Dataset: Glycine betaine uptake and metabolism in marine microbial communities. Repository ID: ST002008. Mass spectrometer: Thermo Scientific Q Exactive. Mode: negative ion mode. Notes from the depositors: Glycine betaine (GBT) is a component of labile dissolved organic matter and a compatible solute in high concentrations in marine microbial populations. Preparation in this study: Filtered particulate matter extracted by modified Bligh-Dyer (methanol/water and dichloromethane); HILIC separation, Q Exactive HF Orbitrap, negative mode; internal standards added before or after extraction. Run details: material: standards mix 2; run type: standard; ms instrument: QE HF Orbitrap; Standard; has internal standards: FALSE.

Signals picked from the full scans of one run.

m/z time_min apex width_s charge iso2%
148.051 15.79 8.4e5 4 - -
122.035 15.79 8.3e5 6 - -
92.024 15.79 7.8e5 4 - -
121.051 15.79 7.7e5 4 - -
120.056 15.79 6.5e5 4 - -
82.029 15.79 6.4e5 6 - -
105.045 15.79 6.3e5 4 - -
82.040 15.79 6.1e5 7 - -
134.035 15.79 6.0e5 4 - -
150.066 15.79 5.6e5 4 - -
81.045 15.79 5.2e5 5 - -
186.078 15.79 5.0e5 5 - -
157.051 15.79 4.9e5 5 - -
107.024 15.79 4.7e5 4 - -
95.024 15.79 4.6e5 3 - -
171.067 15.79 4.5e5 11 - -
175.062 15.79 4.5e5 5 - -
159.067 15.79 4.4e5 4 - -
108.019 15.79 4.4e5 7 - -
147.067 15.79 4.3e5 6 - -
130.040 15.79 4.3e5 4 - -
123.055 15.79 4.2e5 5 - -
133.051 15.79 4.0e5 5 - -
111.055 15.79 3.9e5 8 - -
99.019 15.79 3.8e5 4 - -
162.067 15.79 3.7e5 7 - -
110.035 15.79 3.5e5 6 - -
189.078 15.79 3.2e5 7 - -
97.040 15.79 3.0e5 17 - -
187.062 15.79 2.5e5 6 - -
172.062 15.79 2.3e5 13 - -
161.046 15.79 2.3e5 7 - -
146.072 15.79 2.2e5 5 - -
93.008 15.79 2.2e5 14 - -
121.040 15.79 1.8e5 14 - -
222.915 15.79 1.3e5 5 - -
116.933 15.79 8.8e4 10 - -
227.884 15.82 2.3e5 112 - -
61.005 15.86 1.9e5 16 - -
60.870 15.87 7.1e5 10 - -
60.947 15.87 4.1e5 10 - -
61.036 15.87 3.2e5 63 - -
213.073 15.87 1.5e5 9 - -
72.008 15.92 1.5e5 13 - -
60.870 15.94 6.0e5 8 - -
180.957 15.94 3.2e5 206 - -
114.935 15.95 1.7e5 48 - -
246.930 15.97 2.6e5 25 - -
80.011 15.97 1.7e5 43 - -
162.959 15.97 1.2e5 8 - -
188.954 15.97 1.0e5 20 - -
123.901 15.98 1.4e5 16 - -
136.051 16.00 4.8e5 7 - -
87.019 16.00 2.0e5 72 - -
97.040 16.00 1.8e5 8 - -
111.019 16.00 1.8e5 11 - -
128.034 16.00 1.1e5 11 - -
72.992 16.00 1.1e5 9 - -
166.054 16.03 1.7e5 66 - -
112.998 16.03 1.5e5 94 - -
129.091 16.03 1.5e5 39 - -
100.039 16.03 1.4e5 14 - -
105.935 16.05 9.6e4 5 - -
85.028 16.09 8.7e4 8 - -
60.982 16.11 9.1e5 5 - -
63.999 16.11 1.5e5 8 - -
141.000 16.11 1.1e5 7 - -
122.966 16.14 7.4e4 8 - -
304.921 16.16 1.9e5 7 - -
171.138 16.16 1.2e5 15 - -
198.956 16.16 7.3e4 5 - -
140.965 16.17 3.2e5 357 - -
60.957 16.17 3.1e5 24 - -
105.935 16.17 1.2e5 22 - -
80.964 16.19 9.6e5 346 - -
125.035 16.19 2.0e5 6 - -
138.019 16.19 1.3e5 8 - -
65.013 16.20 7.5e5 6 - -
145.051 16.20 7.4e5 5 - -
68.013 16.20 6.8e5 5 - -
92.024 16.20 6.3e5 5 - -
148.051 16.20 6.2e5 5 - -
163.062 16.20 6.0e5 6 - -
136.051 16.20 5.4e5 5 - -
121.051 16.20 5.3e5 6 - -
133.051 16.20 4.9e5 11 - -
131.035 16.20 4.9e5 6 - -
134.035 16.20 4.7e5 7 - -
66.009 16.20 4.5e5 14 - -
95.024 16.20 3.7e5 12 - -
107.024 16.20 3.6e5 5 - -
118.040 16.20 3.5e5 4 - -
150.066 16.20 3.5e5 7 - -
157.051 16.20 3.5e5 7 - -
123.055 16.20 3.4e5 8 - -
159.067 16.20 3.3e5 5 - -
110.035 16.20 3.1e5 20 - -
189.078 16.20 3.0e5 20 - -
108.019 16.20 3.0e5 6 - -
111.055 16.20 2.7e5 10 - -
177.077 16.20 2.4e5 33 - -
149.046 16.20 2.2e5 6 - -
97.040 16.20 2.2e5 19 - -
111.019 16.20 1.9e5 29 - -
166.061 16.20 1.3e5 9 - -
60.870 16.22 5.6e5 9 - -
65.997 16.22 3.1e5 25 - -
206.952 16.22 8.4e4 4 - -
174.078 16.22 7.3e4 8 - -
61.017 16.24 8.1e5 8 - -
80.011 16.25 1.1e5 10 - -
190.974 16.27 1.1e5 13 - -
130.040 16.28 6.5e5 6 - -
171.067 16.28 6.1e5 6 - -
157.051 16.28 5.9e5 6 - -
105.045 16.28 5.9e5 6 - -
159.067 16.28 4.6e5 6 - -
147.067 16.28 4.3e5 8 - -
162.067 16.28 3.3e5 9 - -
93.033 16.28 3.1e5 35 - -
198.078 16.28 2.9e5 9 - -
187.062 16.28 2.5e5 10 - -
161.046 16.28 2.3e5 8 - -
202.073 16.28 2.1e5 12 - -
131.035 16.31 7.8e5 6 - -
120.056 16.31 7.2e5 6 - -
122.035 16.31 6.7e5 8 - -
118.040 16.31 5.1e5 6 - -
90.009 16.31 4.6e5 14 - -
93.008 16.31 4.3e5 5 - -
175.062 16.31 4.2e5 16 - -
160.051 16.31 2.9e5 10 - -
146.035 16.31 2.0e5 11 - -
133.040 16.31 1.9e5 15 - -
120.019 16.31 1.3e5 11 - -
139.050 16.31 9.7e4 7 - -
61.002 16.33 4.7e5 5 - -
280.906 16.33 1.3e5 19 - -
85.028 16.33 1.1e5 8 - -
166.054 16.35 1.4e5 65 - -
61.027 16.36 3.2e5 12 - -
136.051 16.38 6.6e5 4 - -
138.066 16.38 2.7e5 4 - -
100.039 16.39 1.4e5 25 - -
60.870 16.44 6.7e5 9 - -
222.915 16.44 1.2e5 9 - -
265.911 16.44 1.2e5 15 - -
138.019 16.46 9.2e4 12 - -
227.882 16.47 2.4e5 49 - -
94.992 16.50 1.2e5 9 - -
256.911 16.50 1.0e5 8 - -
61.004 16.54 3.9e5 14 - -
60.980 16.54 2.5e5 18 - -
190.073 16.54 1.6e5 6 - -
61.017 16.55 7.0e5 12 - -
85.028 16.55 1.2e5 13 - -
206.952 16.55 8.7e4 11 - -
138.066 16.57 1.5e5 8 - -
237.124 16.57 7.6e4 8 - -
60.870 16.60 5.8e5 8 - -
60.978 16.60 2.2e5 14 - -
272.924 16.60 1.2e5 17 - -
144.056 16.60 1.1e5 6 - -
76.969 16.62 1.7e5 172 - -
61.004 16.63 2.8e5 16 - -
129.091 16.63 1.3e5 10 - -
133.984 16.63 1.2e5 10 - -
80.011 16.65 1.2e5 9 - -
171.138 16.65 1.2e5 12 - -
249.146 16.66 1.8e5 21 - -
131.035 16.68 8.7e5 5 - -
120.056 16.68 7.7e5 4 - -
148.051 16.68 7.5e5 8 - -
130.040 16.68 7.2e5 5 - -
157.051 16.68 7.2e5 6 - -
171.067 16.68 6.7e5 4 - -
118.040 16.68 6.4e5 4 - -
159.067 16.68 6.1e5 6 - -
122.035 16.68 5.9e5 5 - -
172.062 16.68 3.2e5 5 - -
137.035 16.68 1.7e5 10 - -
72.008 16.68 1.4e5 19 - -
61.027 16.69 3.1e5 29 - -
128.071 16.69 2.0e5 19 - -
190.974 16.69 9.1e4 16 - -
61.010 16.72 1.8e5 10 - -
187.145 16.74 2.1e5 18 - -
162.959 16.74 1.3e5 10 - -
94.992 16.74 1.1e5 6 - -
63.999 16.75 1.5e5 6 - -
61.037 16.75 1.3e5 5 - -
206.952 16.77 9.0e4 6 - -
60.870 16.79 5.2e5 10 - -
60.979 16.79 1.5e5 6 - -
280.906 16.79 1.2e5 24 - -
120.056 16.80 6.0e5 10 - -
118.040 16.80 5.0e5 18 - -
134.035 16.82 4.5e5 6 - -
61.005 16.82 2.6e5 9 - -
111.019 16.82 2.4e5 19 - -
133.059 16.82 1.1e5 7 - -
141.001 16.82 8.9e4 20 - -
61.017 16.83 8.0e5 8 - -
188.057 16.83 1.2e5 11 - -
99.008 16.83 1.1e5 12 - -
186.078 16.88 3.5e5 21 - -
190.073 16.88 1.9e5 14 - -
203.093 16.88 1.3e5 12 - -
129.091 16.88 1.1e5 7 - -
119.060 16.88 9.5e4 8 - -
145.051 16.89 1.0e6 5 - -
92.024 16.89 6.2e5 5 - -
163.062 16.89 5.1e5 5 - -
107.024 16.89 4.0e5 12 - -
66.009 16.89 3.9e5 14 - -
177.078 16.89 2.8e5 12 - -
161.046 16.89 1.8e5 14 - -
116.024 16.89 1.3e5 9 - -
108.056 16.89 1.1e5 7 - -
161.083 16.89 1.1e5 5 - -
65.013 16.91 6.9e5 7 - -
213.073 16.91 1.5e5 26 - -
61.008 16.91 1.4e5 6 - -
123.901 16.91 9.5e4 5 - -
135.067 16.91 9.2e4 7 - -
61.998 16.94 2.2e5 9 - -
157.012 16.94 9.5e4 6 - -
272.924 16.94 9.5e4 10 - -
60.979 16.96 2.3e5 10 - -
146.035 16.96 1.7e5 10 - -
80.011 16.96 1.3e5 9 - -
188.954 16.96 1.2e5 22 - -
135.055 16.96 1.1e5 7 - -
61.005 16.97 2.7e5 11 - -
190.974 16.99 1.6e5 18 - -
164.046 16.99 1.2e5 9 - -
200.094 16.99 9.5e4 7 - -
265.910 17.00 1.4e5 12 - -
129.091 17.00 1.1e5 12 - -
116.927 17.02 3.5e5 204 - -
165.019 17.02 1.5e5 42 - -
105.935 17.03 9.5e4 15 - -
69.008 17.05 1.6e5 13 - -
76.003 17.06 1.8e5 12 - -
89.023 17.06 1.1e5 10 - -
222.915 17.06 9.4e4 32 - -
171.138 17.08 1.5e5 25 - -
113.034 17.10 1.4e5 11 - -
213.073 17.11 1.6e5 9 - -
157.012 17.11 1.3e5 13 - -
266.411 17.11 7.9e4 8 - -
206.952 17.13 1.2e5 38 - -
141.001 17.14 1.2e5 12 - -
280.906 17.16 1.5e5 15 - -
61.037 17.16 1.3e5 17 - -
161.083 17.16 8.8e4 10 - -
60.978 17.17 2.2e5 22 - -
272.924 17.17 7.5e4 8 - -
138.019 17.19 1.1e5 10 - -
61.002 17.21 7.9e5 4 - -
216.089 17.21 1.5e5 9 - -
201.078 17.21 1.2e5 9 - -
114.935 17.25 1.5e5 27 - -
184.062 17.25 1.3e5 12 - -
80.011 17.28 1.8e5 15 - -
89.023 17.28 1.4e5 10 - -
94.992 17.28 1.4e5 13 - -
123.901 17.30 1.1e5 19 - -
163.062 17.33 9.4e5 8 - -
122.035 17.33 9.0e5 6 - -
121.051 17.33 8.6e5 6 - -
82.029 17.33 8.2e5 6 - -
82.040 17.33 7.2e5 5 - -
108.019 17.33 6.5e5 7 - -
175.062 17.33 6.5e5 6 - -
150.066 17.33 6.3e5 9 - -
157.051 17.33 6.3e5 6 - -
81.045 17.33 6.2e5 6 - -
95.024 17.33 6.0e5 6 - -
107.024 17.33 4.9e5 6 - -
186.078 17.33 4.9e5 8 - -
98.024 17.33 4.8e5 36 - -
65.997 17.33 4.7e5 6 - -
124.051 17.33 4.7e5 7 - -
189.078 17.33 4.3e5 8 - -
125.035 17.33 4.0e5 11 - -
99.019 17.33 3.9e5 5 - -
111.019 17.33 3.7e5 6 - -
121.040 17.33 3.6e5 8 - -
137.035 17.33 3.6e5 6 - -
93.008 17.33 3.5e5 6 - -
149.046 17.33 3.4e5 24 - -
138.066 17.33 3.3e5 7 - -
146.071 17.33 3.2e5 8 - -
161.046 17.33 3.0e5 12 - -
114.019 17.33 2.9e5 14 - -
134.071 17.33 2.6e5 7 - -
152.046 17.33 2.5e5 12 - -
116.024 17.33 2.1e5 11 - -
96.008 17.33 2.1e5 11 - -
72.008 17.33 2.0e5 26 - -
173.046 17.33 2.0e5 15 - -
146.035 17.33 1.9e5 11 - -
191.093 17.33 1.8e5 7 - -
191.057 17.33 1.5e5 6 - -
72.992 17.33 1.2e5 12 - -
148.051 17.35 8.5e5 6 - -
131.035 17.35 8.5e5 6 - -
120.056 17.35 7.4e5 6 - -
134.035 17.35 6.9e5 5 - -
171.067 17.35 6.6e5 6 - -
159.067 17.35 6.0e5 6 - -
123.055 17.35 5.0e5 7 - -
118.040 17.35 4.9e5 6 - -
133.051 17.35 4.6e5 7 - -
110.035 17.35 4.5e5 7 - -
147.067 17.35 3.9e5 15 - -
90.009 17.35 3.7e5 7 - -
173.083 17.35 1.8e5 19 - -
216.089 17.35 1.5e5 10 - -
210.078 17.35 1.3e5 8 - -
222.915 17.35 9.1e4 15 - -
205.073 17.35 8.9e4 6 - -
130.040 17.36 6.5e5 5 - -
133.040 17.36 2.0e5 7 - -
100.003 17.36 1.2e5 12 - -
96.969 17.39 1.3e5 14 - -
188.954 17.39 1.2e5 9 - -
60.967 17.44 9.5e5 6 - -
134.981 17.44 1.1e5 31 - -
135.944 17.46 1.3e5 18 - -
265.911 17.49 1.1e5 7 - -
60.980 17.52 4.8e5 7 - -
141.000 17.52 1.2e5 8 - -
100.039 17.52 9.7e4 6 - -
272.924 17.54 9.0e4 9 - -
280.906 17.55 1.4e5 16 - -
164.046 17.55 1.2e5 8 - -
145.051 17.57 8.6e5 5 - -
131.035 17.57 7.9e5 4 - -
148.051 17.57 6.2e5 5 - -
120.056 17.57 6.1e5 6 - -
130.040 17.57 5.8e5 5 - -
157.051 17.57 5.6e5 5 - -
105.045 17.57 5.5e5 6 - -
90.009 17.57 5.4e5 5 - -
118.040 17.57 4.4e5 5 - -
171.067 17.57 4.1e5 9 - -
93.008 17.57 3.7e5 5 - -
187.062 17.57 3.5e5 6 - -
61.027 17.57 3.3e5 88 - -
116.024 17.57 2.7e5 5 - -
119.024 17.57 2.5e5 6 - -
160.051 17.57 2.4e5 5 - -
190.073 17.57 1.8e5 32 - -
89.023 17.57 1.2e5 24 - -
117.018 17.60 5.3e5 156 - -
256.911 17.61 1.5e5 9 - -
227.883 17.63 1.9e5 18 - -
138.019 17.65 1.2e5 12 - -
96.008 17.66 1.3e5 13 - -
123.901 17.66 1.1e5 17 - -
68.013 17.68 5.3e5 8 - -
82.029 17.68 4.2e5 8 - -
135.944 17.68 9.9e4 8 - -
60.870 17.71 5.1e5 8 - -
66.009 17.71 4.1e5 7 - -
65.997 17.71 2.5e5 8 - -
92.024 17.72 6.0e5 8 - -
163.062 17.72 5.6e5 6 - -
202.073 17.72 2.4e5 7 - -
125.035 17.72 2.0e5 7 - -
161.046 17.72 1.5e5 7 - -
190.073 17.72 1.4e5 7 - -
129.091 17.72 1.3e5 31 - -
171.138 17.72 1.1e5 7 - -
108.039 17.72 1.0e5 6 - -
138.030 17.72 8.9e4 7 - -
141.000 17.76 9.6e4 8 - -
60.956 17.79 2.8e5 48 - -
222.915 17.79 1.7e5 18 - -
214.934 17.79 1.2e5 9 - -
190.974 17.80 1.3e5 27 - -
304.921 17.80 9.2e4 9 - -
96.969 17.82 9.4e4 10 - -
60.974 17.83 1.8e5 25 - -
280.906 17.83 1.4e5 8 - -
100.039 17.83 1.3e5 13 - -
213.073 17.85 1.6e5 18 - -
80.011 17.85 1.6e5 9 - -
60.870 17.87 6.1e5 6 - -
198.078 17.87 2.7e5 18 - -
173.082 17.87 2.3e5 27 - -
60.979 17.87 1.8e5 13 - -
272.925 17.87 1.2e5 19 - -
131.035 17.91 8.1e5 10 - -
130.040 17.91 6.2e5 10 - -
118.040 17.91 6.0e5 9 - -
90.009 17.91 5.3e5 8 - -
159.067 17.91 4.9e5 16 - -
